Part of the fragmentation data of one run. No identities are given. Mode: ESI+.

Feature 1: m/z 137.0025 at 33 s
[77.9870, 11%];[86.0027, 10%];[86.9927, 79%];[90.9483, 6%];[95.0090, 100%];[95.9990, 45%];[97.0025, 17%];[99.0035, 6%];[104.0140, 28%];[116.0056, 11%]

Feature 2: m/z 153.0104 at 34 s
[78.9962, 45%];[97.0080, 100%];[104.9961, 19%];[109.0108, 15%];[118.0174, 13%];[122.9728, 13%];[123.0083, 34%];[138.9998, 13%];[141.0159, 21%];[141.9867, 13%]

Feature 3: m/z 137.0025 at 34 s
[77.9892, 20%];[86.0029, 28%];[86.9925, 100%];[95.0095, 60%];[95.9983, 68%];[99.0040, 9%];[102.9477, 8%];[104.0157, 60%];[116.0071, 10%];[125.0106, 13%]

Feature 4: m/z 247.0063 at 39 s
[125.0012, 27%];[140.9959, 35%];[143.0133, 64%];[143.9834, 39%];[153.8942, 37%];[159.0067, 100%];[168.9910, 41%];[171.9044, 56%];[186.9284, 60%];[187.0020, 57%]

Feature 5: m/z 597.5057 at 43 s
[154.9849, 12%];[451.4926, 15%];[480.4814, 11%];[507.4996, 15%];[519.4956, 29%];[528.4986, 100%];[528.9938, 24%];[537.4969, 16%];[545.9644, 10%];[565.9625, 13%]

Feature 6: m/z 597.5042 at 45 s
[170.9580, 18%];[321.9332, 17%];[442.4926, 19%];[519.5027, 31%];[519.9942, 13%];[528.4956, 100%];[529.0018, 22%];[537.4977, 14%];[545.9904, 13%];[565.9657, 12%]

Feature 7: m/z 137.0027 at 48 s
[77.9874, 35%];[86.0044, 16%];[86.9924, 75%];[95.0088, 100%];[95.9989, 79%];[97.0043, 7%];[99.0050, 6%];[104.0138, 31%];[116.0054, 14%];[125.0120, 7%]

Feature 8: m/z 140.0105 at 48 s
[76.9667, 12%];[78.9886, 14%];[79.0206, 11%];[88.9957, 19%];[91.0050, 12%];[97.0069, 100%];[99.0050, 63%];[110.0102, 28%];[124.9690, 14%];[127.9525, 10%]

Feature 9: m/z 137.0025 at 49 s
[77.9881, 35%];[86.0029, 21%];[86.9933, 72%];[87.9916, 9%];[94.9889, 9%];[95.0096, 100%];[95.9998, 28%];[97.0038, 7%];[102.9508, 8%];[104.0160, 42%]

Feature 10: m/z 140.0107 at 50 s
[78.9967, 39%];[88.9894, 13%];[97.0078, 100%];[99.0021, 36%];[105.9738, 12%];[106.0142, 14%];[108.9902, 12%];[109.0100, 15%];[110.0128, 17%];[124.9763, 15%]

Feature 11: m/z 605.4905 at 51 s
[150.9507, 8%];[152.9481, 49%];[155.9343, 15%];[170.9579, 100%];[188.9664, 15%];[247.9279, 8%];[545.4886, 77%];[545.9896, 16%];[566.4893, 8%];[575.4920, 12%]

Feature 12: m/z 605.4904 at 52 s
[137.9252, 9%];[152.9476, 48%];[155.9334, 19%];[170.9577, 100%];[188.9681, 14%];[545.4891, 80%];[545.9916, 25%];[546.4838, 14%];[565.9626, 9%];[575.4922, 18%]

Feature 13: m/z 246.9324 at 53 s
[90.9041, 21%];[125.0013, 29%];[143.0127, 36%];[143.9839, 38%];[153.8940, 26%];[159.0079, 100%];[168.9192, 26%];[171.9048, 36%];[186.9266, 58%];[187.0027, 41%]

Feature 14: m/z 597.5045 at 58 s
[136.9746, 14%];[152.9483, 12%];[454.9385, 12%];[498.4961, 30%];[507.4963, 28%];[519.4902, 29%];[528.4955, 100%];[528.9955, 40%];[545.4908, 18%];[565.9714, 14%]

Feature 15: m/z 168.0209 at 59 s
[92.9890, 15%];[100.0010, 100%];[101.0043, 23%];[101.9973, 42%];[102.9705, 14%];[108.0156, 63%];[109.0056, 20%];[111.0044, 20%];[138.0175, 45%];[151.9992, 9%]

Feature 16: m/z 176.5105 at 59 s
[76.9977, 4%];[86.0030, 26%];[86.9935, 11%];[95.0092, 100%];[96.0026, 11%];[104.0144, 47%];[116.0062, 36%];[118.0006, 3%];[125.0111, 14%];[146.0082, 13%]

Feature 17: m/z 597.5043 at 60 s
[136.9730, 18%];[154.9861, 18%];[170.9587, 15%];[247.9319, 21%];[519.4926, 19%];[519.5365, 16%];[528.4958, 100%];[529.0076, 15%];[537.4963, 19%];[537.9951, 15%]

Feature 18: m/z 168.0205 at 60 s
[90.9491, 17%];[92.9904, 22%];[100.0021, 48%];[101.0047, 46%];[101.9968, 42%];[102.9987, 17%];[108.0181, 100%];[109.0059, 36%];[138.0197, 46%];[138.9899, 19%]

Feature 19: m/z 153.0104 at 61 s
[78.9953, 49%];[97.0075, 100%];[101.0122, 20%];[104.9963, 22%];[109.0110, 40%];[118.0159, 23%];[123.0073, 44%];[138.9989, 12%];[140.9799, 23%];[141.0174, 26%]

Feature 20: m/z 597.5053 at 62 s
[95.0086, 8%];[170.9574, 9%];[172.9949, 13%];[442.4929, 9%];[519.4948, 23%];[519.9978, 8%];[528.4973, 100%];[528.9960, 10%];[537.5081, 11%];[565.9549, 11%]

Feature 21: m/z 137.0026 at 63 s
[77.9858, 30%];[82.0211, 10%];[86.0031, 19%];[86.9928, 52%];[95.0094, 100%];[95.9990, 95%];[104.0152, 41%];[105.0116, 8%];[116.0055, 25%];[125.0122, 9%]

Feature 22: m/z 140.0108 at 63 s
[80.9922, 19%];[93.9830, 11%];[97.0072, 100%];[99.0054, 58%];[107.0058, 12%];[107.9631, 15%];[108.9992, 24%];[122.9712, 12%];[125.0015, 13%];[127.9524, 13%]

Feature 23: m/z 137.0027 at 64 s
[77.9864, 35%];[86.0032, 22%];[86.9932, 100%];[95.0089, 85%];[95.9976, 74%];[101.9970, 6%];[102.9525, 7%];[104.0146, 46%];[116.0057, 25%];[125.0106, 30%]

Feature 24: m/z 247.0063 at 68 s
[125.0011, 27%];[143.0127, 42%];[143.9824, 26%];[153.8951, 45%];[159.0071, 100%];[168.9183, 24%];[168.9895, 33%];[171.9044, 33%];[186.9310, 39%];[187.0027, 52%]

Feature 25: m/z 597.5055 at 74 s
[154.9908, 13%];[451.4926, 15%];[472.4867, 19%];[489.4888, 15%];[519.4928, 40%];[528.4992, 100%];[529.0059, 12%];[529.4965, 13%];[545.4879, 22%];[565.9657, 17%]

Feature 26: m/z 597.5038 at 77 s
[136.9728, 11%];[170.9570, 10%];[247.9296, 13%];[395.4862, 12%];[508.0174, 13%];[519.4928, 25%];[519.9944, 15%];[528.4956, 100%];[537.5059, 16%];[575.5134, 9%]

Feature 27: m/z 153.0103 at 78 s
[78.9959, 50%];[79.0207, 7%];[97.0080, 100%];[110.0194, 13%];[118.0183, 13%];[122.9683, 10%];[123.0098, 21%];[140.9801, 45%];[141.0163, 24%];[141.9838, 8%]

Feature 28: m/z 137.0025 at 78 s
[77.9862, 24%];[86.0030, 15%];[86.9928, 34%];[95.0091, 100%];[95.9987, 49%];[97.0050, 19%];[104.0136, 56%];[116.0075, 13%];[120.9646, 8%];[125.0145, 13%]

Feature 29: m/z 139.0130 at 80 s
[78.9986, 47%];[86.9974, 24%];[92.9848, 9%];[97.0078, 100%];[97.9952, 10%];[100.9991, 11%];[108.9932, 21%];[109.0041, 23%];[110.0102, 10%];[122.9697, 19%]

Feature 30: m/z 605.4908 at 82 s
[152.9464, 37%];[155.9346, 22%];[168.9625, 10%];[170.9577, 100%];[188.9681, 16%];[536.4892, 9%];[545.4903, 76%];[545.9898, 14%];[546.4895, 10%];[575.4937, 11%]

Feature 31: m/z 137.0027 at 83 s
[77.9881, 29%];[78.0130, 10%];[86.0042, 10%];[86.9919, 94%];[87.9980, 16%];[95.0085, 100%];[95.9984, 58%];[97.0021, 13%];[104.0131, 31%];[116.0001, 12%]

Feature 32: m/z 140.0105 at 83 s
[78.9960, 66%];[80.9944, 61%];[91.9514, 18%];[97.0067, 95%];[99.0054, 100%];[102.9992, 18%];[115.0126, 18%];[122.9737, 20%];[124.9652, 36%];[125.0011, 39%]

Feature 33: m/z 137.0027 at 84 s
[77.0007, 8%];[77.9876, 29%];[86.0037, 28%];[86.9927, 86%];[95.0074, 100%];[95.9986, 83%];[96.9998, 12%];[104.0143, 54%];[108.0109, 11%];[116.0047, 8%]

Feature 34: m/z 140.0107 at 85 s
[80.9925, 17%];[89.0071, 17%];[97.0086, 100%];[99.0012, 100%];[106.0099, 23%];[107.9509, 26%];[109.9813, 25%];[122.9673, 27%];[124.9651, 73%];[125.9735, 49%]

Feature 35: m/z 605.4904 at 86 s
[137.9218, 10%];[152.9468, 48%];[155.9328, 10%];[170.9578, 100%];[188.9694, 17%];[247.9327, 9%];[545.4885, 68%];[545.9916, 16%];[565.9743, 11%];[575.4885, 15%]

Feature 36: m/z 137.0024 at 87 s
[77.9876, 48%];[86.0001, 14%];[86.9921, 79%];[87.9974, 8%];[95.0086, 100%];[95.9993, 62%];[104.0140, 30%];[108.0116, 11%];[116.0058, 24%];[125.0067, 15%]

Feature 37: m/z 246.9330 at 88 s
[125.0023, 31%];[140.9963, 23%];[143.0129, 75%];[143.9845, 37%];[153.8946, 25%];[159.0072, 100%];[168.9172, 29%];[171.9048, 32%];[186.9279, 44%];[187.0025, 53%]

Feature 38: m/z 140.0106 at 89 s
[78.9949, 24%];[90.9898, 13%];[97.0093, 100%];[99.0052, 63%];[102.0254, 11%];[104.9569, 30%];[118.0169, 13%];[119.0164, 16%];[122.9520, 14%];[124.9637, 17%]

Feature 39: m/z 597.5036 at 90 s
[136.9742, 9%];[247.9315, 6%];[359.9467, 6%];[395.4841, 8%];[507.5060, 6%];[519.5004, 14%];[528.4984, 100%];[528.9962, 8%];[529.4944, 6%];[565.9584, 6%]

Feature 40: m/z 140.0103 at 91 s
[79.0010, 7%];[79.0217, 12%];[89.1244, 12%];[97.0070, 100%];[99.0041, 36%];[101.9912, 11%];[122.9876, 17%];[123.9975, 12%];[124.9544, 9%];[125.9556, 7%]

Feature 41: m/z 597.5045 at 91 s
[154.9863, 12%];[321.9225, 12%];[498.4955, 19%];[519.4897, 19%];[519.9951, 9%];[528.4398, 8%];[528.4956, 100%];[528.9943, 18%];[537.5032, 9%];[565.9656, 11%]

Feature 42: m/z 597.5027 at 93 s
[153.9877, 9%];[154.9867, 8%];[395.4830, 12%];[498.5031, 7%];[519.4953, 26%];[528.4975, 100%];[529.0019, 17%];[529.4989, 9%];[537.4998, 19%];[545.4949, 9%]

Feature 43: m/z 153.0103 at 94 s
[78.9957, 33%];[97.0074, 100%];[101.0145, 35%];[108.9897, 25%];[110.0198, 18%];[122.9693, 26%];[123.0086, 25%];[140.9806, 34%];[141.0181, 43%];[141.9876, 24%]

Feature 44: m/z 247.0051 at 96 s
[125.0017, 27%];[143.0137, 38%];[143.9827, 36%];[153.8940, 27%];[159.0074, 100%];[168.9172, 27%];[168.9919, 29%];[171.9050, 48%];[186.9281, 70%];[187.0015, 69%]

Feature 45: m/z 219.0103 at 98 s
[79.0193, 7%];[120.9866, 6%];[140.9975, 18%];[143.9835, 63%];[152.9657, 8%];[158.9557, 13%];[159.0069, 100%];[160.0117, 6%];[200.9994, 15%];[219.0091, 26%]

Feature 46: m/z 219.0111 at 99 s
[97.0093, 6%];[122.9851, 4%];[125.9788, 5%];[140.9964, 11%];[142.9762, 7%];[143.9323, 4%];[143.9842, 33%];[158.9521, 11%];[159.0083, 100%];[219.0145, 8%]

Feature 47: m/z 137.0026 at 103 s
[76.9959, 9%];[77.9883, 18%];[86.0043, 22%];[86.9931, 71%];[87.9273, 13%];[87.9959, 5%];[95.0086, 100%];[95.9982, 94%];[104.0151, 46%];[116.0061, 10%]

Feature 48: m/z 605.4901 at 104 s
[137.9228, 9%];[152.9470, 46%];[155.9363, 14%];[170.9578, 100%];[188.9679, 15%];[247.9362, 11%];[545.4907, 79%];[545.9756, 16%];[546.4840, 11%];[575.4872, 15%]

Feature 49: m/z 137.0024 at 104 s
[77.9882, 34%];[78.9964, 11%];[86.0024, 18%];[86.9916, 33%];[95.0093, 100%];[95.9989, 52%];[104.0149, 44%];[105.0048, 13%];[116.0053, 42%];[125.0128, 9%]

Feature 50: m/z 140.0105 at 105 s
[78.9948, 11%];[80.9942, 12%];[89.9931, 15%];[97.0067, 100%];[99.0041, 39%];[109.0132, 11%];[110.0104, 14%];[118.0179, 14%];[119.0198, 12%];[124.9650, 21%]

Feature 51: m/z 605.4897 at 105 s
[150.9548, 8%];[152.9474, 46%];[170.9581, 100%];[172.9555, 8%];[188.9665, 13%];[545.4901, 69%];[545.9863, 16%];[546.4904, 11%];[565.9664, 8%];[575.4867, 17%]

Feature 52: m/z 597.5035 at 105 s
[172.9969, 11%];[442.4857, 9%];[472.4990, 10%];[507.5019, 11%];[519.4929, 26%];[528.4998, 100%];[528.9942, 18%];[545.5018, 10%];[545.9536, 11%];[565.9681, 20%]

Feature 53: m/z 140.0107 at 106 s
[78.9970, 33%];[79.0199, 35%];[80.0465, 19%];[93.9841, 14%];[97.0067, 95%];[99.0026, 100%];[106.9540, 13%];[119.0148, 24%];[124.9650, 30%];[125.9682, 17%]

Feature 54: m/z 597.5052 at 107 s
[154.9843, 9%];[172.9975, 7%];[395.4863, 12%];[498.5000, 11%];[508.0024, 8%];[519.4929, 22%];[528.4962, 100%];[528.9987, 24%];[537.4978, 9%];[565.9700, 10%]

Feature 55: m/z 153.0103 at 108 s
[78.9962, 43%];[97.0079, 100%];[101.0142, 22%];[104.9929, 16%];[108.9904, 19%];[109.0093, 14%];[118.0160, 14%];[123.0078, 48%];[140.9809, 31%];[141.0181, 20%]

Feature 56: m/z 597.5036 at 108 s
[154.9879, 16%];[498.4901, 10%];[507.5052, 10%];[519.4915, 35%];[519.9878, 14%];[528.4983, 100%];[529.0029, 24%];[537.5008, 9%];[537.9932, 10%];[565.9639, 16%]

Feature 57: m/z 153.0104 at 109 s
[78.9970, 49%];[88.9917, 14%];[90.9813, 14%];[97.0065, 100%];[104.9945, 28%];[110.0185, 13%];[118.0169, 25%];[123.0075, 12%];[138.9994, 14%];[141.9860, 16%]

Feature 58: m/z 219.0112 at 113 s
[78.9976, 8%];[97.0060, 15%];[140.9964, 16%];[141.9842, 7%];[143.9831, 35%];[145.9771, 8%];[158.9662, 7%];[159.0073, 100%];[200.9999, 13%];[219.0107, 7%]

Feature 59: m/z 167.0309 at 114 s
[78.0132, 23%];[85.9905, 24%];[95.0077, 46%];[95.0232, 31%];[100.0018, 76%];[108.0161, 76%];[109.0059, 100%];[111.0027, 42%];[134.9620, 28%];[157.0119, 31%]

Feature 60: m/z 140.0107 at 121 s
[78.9970, 44%];[79.9846, 14%];[80.9928, 20%];[81.0186, 17%];[97.0076, 100%];[99.0028, 63%];[110.0111, 39%];[124.9670, 42%];[125.9535, 17%];[130.0201, 17%]

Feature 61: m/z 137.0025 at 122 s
[77.9875, 22%];[86.0042, 29%];[86.9930, 59%];[87.9987, 9%];[95.0093, 100%];[95.9981, 50%];[104.0148, 37%];[108.0144, 8%];[116.0061, 20%];[125.0089, 12%]

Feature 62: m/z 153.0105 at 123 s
[78.9978, 49%];[90.9775, 17%];[97.0071, 100%];[104.9591, 20%];[104.9952, 28%];[110.0195, 57%];[123.0096, 35%];[140.9799, 26%];[141.0176, 52%];[141.9870, 24%]

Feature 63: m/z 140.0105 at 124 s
[80.9921, 42%];[90.9866, 20%];[93.9788, 26%];[97.0080, 70%];[97.9934, 16%];[99.0033, 100%];[110.0085, 28%];[124.9662, 70%];[125.0040, 48%];[125.9710, 17%]

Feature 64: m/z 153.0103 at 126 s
[74.9305, 10%];[78.9963, 61%];[90.9813, 10%];[97.0074, 100%];[110.0206, 21%];[118.0161, 19%];[123.0083, 22%];[138.9995, 11%];[140.9805, 20%];[141.0161, 49%]

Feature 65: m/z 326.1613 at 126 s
[146.0592, 25%];[161.0474, 26%];[162.0587, 15%];[164.0718, 16%];[174.0555, 20%];[192.0673, 19%];[206.0832, 15%];[210.0758, 15%];[224.0934, 13%];[326.1604, 100%]

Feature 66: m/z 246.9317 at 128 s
[90.9024, 24%];[143.0116, 35%];[143.9829, 30%];[153.8938, 38%];[159.0079, 100%];[168.9176, 26%];[171.9050, 53%];[186.9289, 51%];[187.0021, 41%];[189.9163, 15%]

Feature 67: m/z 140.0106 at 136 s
[78.9960, 26%];[79.0243, 12%];[80.9903, 16%];[97.0085, 75%];[99.0038, 100%];[101.9938, 11%];[118.0151, 14%];[122.9695, 13%];[124.9657, 52%];[126.9821, 11%]

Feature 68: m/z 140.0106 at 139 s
[78.9974, 52%];[80.9926, 17%];[86.9935, 17%];[88.9910, 32%];[97.0086, 87%];[99.0034, 100%];[120.9847, 21%];[124.9630, 18%];[125.9717, 17%];[126.9687, 19%]

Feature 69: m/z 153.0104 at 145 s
[78.9969, 78%];[97.0085, 100%];[101.0114, 28%];[104.9966, 72%];[110.0215, 55%];[118.0172, 55%];[123.0086, 31%];[139.0010, 26%];[140.9810, 37%];[141.0170, 55%]

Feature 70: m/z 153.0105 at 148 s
[78.9954, 23%];[79.0224, 12%];[90.9491, 13%];[97.0073, 100%];[104.9965, 12%];[110.0186, 43%];[123.0085, 25%];[126.9995, 12%];[139.0020, 11%];[141.0172, 25%]

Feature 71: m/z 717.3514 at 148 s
[201.1278, 20%];[209.1332, 18%];[227.1457, 21%];[245.1562, 21%];[269.1922, 25%];[293.1898, 64%];[311.2009, 100%];[329.2125, 82%];[347.2234, 44%];[365.2320, 100%]

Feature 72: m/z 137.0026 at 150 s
[76.9984, 7%];[77.9874, 18%];[78.9879, 5%];[86.0031, 24%];[86.9931, 82%];[87.9982, 8%];[95.0091, 100%];[95.9996, 76%];[97.0025, 6%];[104.0139, 39%]

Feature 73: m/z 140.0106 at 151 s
[78.9957, 36%];[80.9872, 22%];[90.9874, 21%];[92.9852, 19%];[97.0069, 79%];[99.0035, 100%];[109.0075, 23%];[115.0565, 14%];[124.9654, 76%];[125.0005, 18%]

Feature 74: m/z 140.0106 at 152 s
[78.9964, 84%];[90.9474, 10%];[93.9889, 21%];[97.0063, 92%];[99.0011, 100%];[106.9532, 9%];[110.0103, 19%];[118.9797, 13%];[124.9618, 15%];[124.9969, 15%]

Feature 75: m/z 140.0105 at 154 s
[78.9974, 25%];[79.0212, 15%];[80.9632, 12%];[95.0059, 21%];[97.0074, 100%];[99.0006, 27%];[104.9982, 12%];[110.0102, 17%];[110.9838, 11%];[119.0156, 16%]

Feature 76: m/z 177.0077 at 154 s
[86.0032, 46%];[95.0089, 100%];[96.0055, 30%];[104.0139, 36%];[105.0130, 22%];[108.9931, 13%];[116.0059, 26%];[117.0055, 14%];[125.0103, 10%];[147.0057, 12%]

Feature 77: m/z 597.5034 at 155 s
[170.9624, 17%];[172.9989, 16%];[395.4858, 20%];[442.4888, 18%];[519.4961, 41%];[519.9974, 22%];[528.4969, 100%];[529.0027, 28%];[537.5030, 24%];[545.9648, 19%]

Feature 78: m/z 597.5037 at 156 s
[95.0094, 11%];[136.9753, 13%];[507.5000, 20%];[519.4884, 27%];[528.4550, 10%];[528.4988, 100%];[529.0012, 16%];[529.4971, 17%];[545.9634, 11%];[565.9730, 11%]

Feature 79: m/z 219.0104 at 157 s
[97.0064, 8%];[99.0013, 4%];[125.9668, 7%];[141.9882, 6%];[143.9858, 42%];[159.0078, 100%];[161.9972, 10%];[163.9892, 7%];[168.9471, 8%];[219.0132, 13%]

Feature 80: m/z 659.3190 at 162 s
[249.1644, 29%];[267.1761, 88%];[268.1774, 19%];[285.1855, 48%];[303.1958, 27%];[461.2508, 22%];[479.2589, 22%];[497.2707, 100%];[498.2709, 25%];[499.2704, 18%]

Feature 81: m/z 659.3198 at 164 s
[157.1010, 21%];[169.1053, 13%];[249.1626, 34%];[250.1677, 14%];[267.1727, 68%];[268.1807, 14%];[285.1905, 29%];[286.1889, 14%];[479.2554, 37%];[497.2673, 100%]

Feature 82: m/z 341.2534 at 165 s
[122.0611, 9%];[123.0678, 6%];[136.0765, 7%];[149.0826, 7%];[162.0921, 6%];[204.1377, 12%];[288.1973, 27%];[289.2003, 6%];[306.2080, 100%];[307.2104, 12%]

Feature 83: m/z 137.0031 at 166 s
[76.9967, 6%];[77.9874, 14%];[86.0031, 31%];[86.9934, 65%];[87.9949, 9%];[95.0088, 100%];[95.9980, 63%];[97.0015, 9%];[102.9515, 7%];[104.0149, 46%]

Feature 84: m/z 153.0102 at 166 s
[78.9962, 100%];[97.0073, 48%];[101.0174, 15%];[104.9590, 14%];[110.0176, 17%];[118.0143, 16%];[123.0020, 24%];[139.0027, 14%];[140.9814, 35%];[141.0170, 43%]

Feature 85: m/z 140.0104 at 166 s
[77.9862, 16%];[88.9919, 12%];[97.0062, 100%];[99.0021, 58%];[101.9921, 12%];[108.9908, 9%];[120.0220, 16%];[124.9644, 23%];[126.9759, 8%];[137.0218, 8%]

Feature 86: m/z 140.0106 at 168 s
[86.9923, 25%];[93.9722, 19%];[97.0062, 100%];[99.0023, 95%];[106.9926, 61%];[107.9643, 21%];[110.0079, 26%];[124.9666, 36%];[125.0021, 34%];[125.9734, 36%]

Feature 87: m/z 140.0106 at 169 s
[87.9886, 25%];[88.9915, 24%];[96.9903, 26%];[97.0078, 54%];[99.0030, 100%];[108.0107, 25%];[110.0105, 62%];[118.9999, 31%];[124.9653, 66%];[131.9933, 24%]

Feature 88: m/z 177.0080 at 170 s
[86.0017, 17%];[86.9988, 14%];[95.0096, 100%];[96.0060, 32%];[104.0144, 46%];[116.0061, 23%];[117.0038, 13%];[118.0004, 17%];[125.0109, 14%];[126.0104, 14%]

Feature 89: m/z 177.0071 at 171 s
[76.9971, 9%];[86.0025, 24%];[86.9997, 14%];[95.0094, 100%];[96.0051, 27%];[97.0051, 11%];[104.0143, 39%];[105.0135, 12%];[116.0055, 23%];[117.0037, 10%]

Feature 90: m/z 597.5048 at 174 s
[154.9844, 12%];[170.9580, 8%];[451.4979, 15%];[472.4918, 7%];[498.4899, 10%];[519.4944, 19%];[520.0259, 7%];[525.0385, 8%];[528.4964, 100%];[528.9942, 20%]

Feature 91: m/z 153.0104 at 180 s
[74.9311, 19%];[78.9973, 34%];[88.9954, 22%];[97.0083, 100%];[104.9951, 31%];[106.9783, 23%];[118.0163, 39%];[122.9733, 23%];[123.0104, 18%];[140.9809, 30%]

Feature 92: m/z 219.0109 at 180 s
[80.9898, 8%];[88.9378, 6%];[107.9618, 6%];[125.9729, 5%];[140.9953, 19%];[143.9826, 45%];[158.9543, 9%];[159.0070, 100%];[180.0189, 6%];[213.9853, 8%]

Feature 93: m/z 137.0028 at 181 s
[76.9970, 9%];[77.9865, 32%];[86.0024, 16%];[86.9927, 73%];[95.0093, 100%];[95.9985, 58%];[99.0035, 7%];[104.0142, 53%];[116.0055, 14%];[125.0108, 7%]

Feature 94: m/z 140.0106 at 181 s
[95.0098, 11%];[97.0065, 94%];[99.0026, 100%];[101.9968, 9%];[110.0080, 12%];[117.0128, 30%];[124.9657, 46%];[126.9645, 18%];[127.9489, 10%];[128.9996, 7%]

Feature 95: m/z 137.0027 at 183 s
[77.9874, 29%];[78.9939, 6%];[86.0026, 26%];[86.9931, 64%];[95.0095, 100%];[95.9986, 97%];[97.0029, 7%];[104.0152, 36%];[116.0064, 21%];[125.0067, 9%]

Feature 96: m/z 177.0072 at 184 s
[86.0033, 39%];[86.9959, 18%];[95.0095, 100%];[96.0057, 32%];[104.0142, 44%];[105.0125, 14%];[116.0048, 10%];[117.0050, 10%];[118.0016, 11%];[126.0101, 10%]

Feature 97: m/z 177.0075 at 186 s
[86.0033, 32%];[86.9989, 17%];[95.0090, 100%];[96.0068, 39%];[104.0149, 58%];[116.0064, 25%];[117.0031, 16%];[125.0123, 9%];[146.0076, 10%];[147.0071, 10%]

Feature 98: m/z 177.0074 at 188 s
[86.0030, 41%];[86.9998, 19%];[87.9983, 11%];[95.0091, 100%];[96.0068, 32%];[104.0151, 34%];[105.0135, 14%];[116.0066, 32%];[117.0043, 14%];[125.0106, 10%]

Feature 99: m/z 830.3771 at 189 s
[109.1030, 18%];[115.0400, 28%];[121.1005, 39%];[170.9949, 21%];[249.0287, 33%];[381.0744, 29%];[675.3705, 20%];[676.3842, 17%];[789.4028, 22%];[830.3864, 100%]

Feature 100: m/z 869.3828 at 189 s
[93.0716, 16%];[115.0396, 18%];[121.1018, 25%];[249.0346, 18%];[381.0698, 25%];[611.2010, 16%];[789.4125, 24%];[830.3809, 100%];[830.8793, 74%];[831.3860, 33%]

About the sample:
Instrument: Maxis II HD Bruker q-TOF
Run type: standard
Data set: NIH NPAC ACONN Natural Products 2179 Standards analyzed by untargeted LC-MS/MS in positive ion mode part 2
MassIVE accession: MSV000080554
